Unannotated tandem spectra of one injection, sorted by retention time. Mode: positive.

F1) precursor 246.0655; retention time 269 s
strong (>30%): 228.051
medium (5-30%): 182.064 229.054 194.062 212.075 230.050
weak (<5%): 200.057 166.069 246.062 184.081 167.076 204.051 160.077 213.080

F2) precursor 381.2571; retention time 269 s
strong (>30%): 131.075
medium (5-30%): 103.082 119.093 379.258 147.123 93.075 121.108 123.120 127.079 149.139 110.076 107.091 231.143 157.107

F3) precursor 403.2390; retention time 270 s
strong (>30%): 331.212
medium (5-30%): 332.215
weak (<5%): 333.218 273.169

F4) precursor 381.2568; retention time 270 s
strong (>30%): 131.075
medium (5-30%): 103.080 213.131 231.141 119.091 185.138 379.255 95.091 109.106 117.095 107.090 145.104 143.089 381.261

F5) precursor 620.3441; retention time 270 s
strong (>30%): 466.236 206.122 454.272 277.195 467.241 472.282 591.319 468.250
medium (5-30%): 373.178 455.270 473.285 464.222 465.226 592.322

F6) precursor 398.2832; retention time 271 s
strong (>30%): 331.213 131.075
medium (5-30%): 103.081 396.244 364.286
weak (<5%): 132.080 159.121 361.293 381.314 189.115 117.095 175.081 217.121 145.107

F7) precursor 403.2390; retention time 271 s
strong (>30%): 331.212
medium (5-30%): 332.215
weak (<5%): 333.218 273.169

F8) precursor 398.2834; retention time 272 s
strong (>30%): 331.212 131.075
medium (5-30%): 103.081
weak (<5%): 132.079 117.097 364.289 173.137 396.247 85.072 361.289 381.315 85.034 201.132 147.120

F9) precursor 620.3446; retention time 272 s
strong (>30%): 466.235 373.178 467.241 464.220 591.320 465.226
medium (5-30%): 468.250 589.304 206.122 374.182 277.195 454.271 499.269 299.143

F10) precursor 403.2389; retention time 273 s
strong (>30%): 331.212 403.233
medium (5-30%): 332.216
weak (<5%): 333.219 273.171

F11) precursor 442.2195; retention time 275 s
strong (>30%): 137.064 250.148 323.095 177.058
medium (5-30%): 267.173 439.188 375.237 201.058 256.066 291.071 422.163 124.080 287.162 131.076

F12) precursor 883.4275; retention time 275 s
strong (>30%): 617.251 323.095 439.189 618.254
medium (5-30%): 315.137 589.255 422.163 440.193 324.097 493.199 615.236 250.148 437.174 619.257

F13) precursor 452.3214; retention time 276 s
strong (>30%): 110.076 156.081 406.309 137.064
medium (5-30%): 450.298 407.311 253.198 271.208 157.084 159.120 408.322 112.092 175.043 449.267

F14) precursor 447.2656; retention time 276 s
strong (>30%): 375.238 447.259
medium (5-30%): 376.242 124.080 110.076 140.112
weak (<5%): 156.080 134.032 145.105 253.199 137.065 147.120 293.215 223.138

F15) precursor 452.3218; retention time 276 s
strong (>30%): 156.082 110.076 406.308 450.298
medium (5-30%): 137.065 407.310 253.200 397.310 449.262 145.106 415.327 159.123 171.122 325.111

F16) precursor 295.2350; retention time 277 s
strong (>30%): 251.085 138.096
medium (5-30%): 223.087 151.116 95.092 221.094 105.074 133.106 91.060 120.084 277.222 107.092 179.085 204.176

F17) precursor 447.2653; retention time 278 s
strong (>30%): 375.238 447.259
medium (5-30%): 376.242 140.112 124.081
weak (<5%): 253.197 110.076 271.208 159.122 156.082 317.198 377.243 136.065 147.119

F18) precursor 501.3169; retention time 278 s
strong (>30%): 245.169 273.164 217.174
medium (5-30%): 98.102 246.172 116.076 134.102 345.149 132.085 229.159 274.167 218.177 86.102 363.156

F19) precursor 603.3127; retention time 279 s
strong (>30%): 313.179 263.142
medium (5-30%): 341.174 314.181 180.107 227.107 200.095 317.152 303.175 228.090 116.076 295.168 257.170 120.086

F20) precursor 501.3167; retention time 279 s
strong (>30%): 245.169 217.174 273.164 98.102
medium (5-30%): 116.075 246.171 134.101 132.086 229.158 218.177 86.102 274.163 345.148 120.084

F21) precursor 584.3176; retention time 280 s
strong (>30%): 295.167 120.086 424.227 470.230 452.221 323.163 182.085 277.159
medium (5-30%): 259.112 425.230 471.236 279.175 296.170 581.362

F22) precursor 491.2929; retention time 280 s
strong (>30%): 419.264
medium (5-30%): 420.268 209.138 351.189 149.100 369.197
weak (<5%): 421.270 147.119 189.131 284.240 120.087 476.251 454.281 126.026

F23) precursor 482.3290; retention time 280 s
strong (>30%): 359.162 358.154
medium (5-30%): 156.082 331.168 360.165 110.076 299.142 271.146 480.299 330.161 464.283 126.026
weak (<5%): 339.273 201.167

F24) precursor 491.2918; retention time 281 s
strong (>30%): 419.263
medium (5-30%): 420.267
weak (<5%): 367.131 149.103 351.190 421.271 159.121 287.170 209.135 86.103 351.233 489.312 126.028 284.243

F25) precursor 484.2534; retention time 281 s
strong (>30%): 359.163 358.156
medium (5-30%): 331.167 360.166 299.142 330.160 271.148 156.082 482.324 110.075 332.170
weak (<5%): 464.286 126.027 357.148

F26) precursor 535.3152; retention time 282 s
strong (>30%): 410.293 249.189 126.027
medium (5-30%): 411.298 409.309 144.107 351.221 85.034 121.105 231.177 137.101 374.201 213.169 250.192

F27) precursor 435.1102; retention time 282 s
strong (>30%): 229.059 228.051
medium (5-30%): 230.061 164.076 188.038
weak (<5%): 124.044 417.094 159.120 389.099 121.107 308.158 161.137 109.105 216.108

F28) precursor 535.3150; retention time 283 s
strong (>30%): 535.307 410.293
medium (5-30%): 249.188 126.026 411.296 144.107 409.309 85.034 121.106 463.291 137.100 250.193 213.168 231.179

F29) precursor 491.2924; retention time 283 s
strong (>30%): 419.263 367.132 368.138
medium (5-30%): 420.267 287.168 258.189 245.159 149.101 369.143 304.196 137.066 133.106 121.106 157.069

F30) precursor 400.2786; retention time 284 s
strong (>30%): 221.157 85.034 203.148 185.137 331.211 175.153 119.090
medium (5-30%): 144.106 137.101 123.085 131.055 323.189 161.137 133.106

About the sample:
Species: Mus musculus
Mass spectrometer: impact
Health: Chagas disease (infected)
Infection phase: post
Extract: 50% methanol
Time: day 28 post-infection
Method: LC-MS C18 positive ESI, maXis Impact
Treatment: Trypanosoma cruzi infection (CL+Luc)
Latitude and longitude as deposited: 32.84 N, 117.26 W
Material: feces
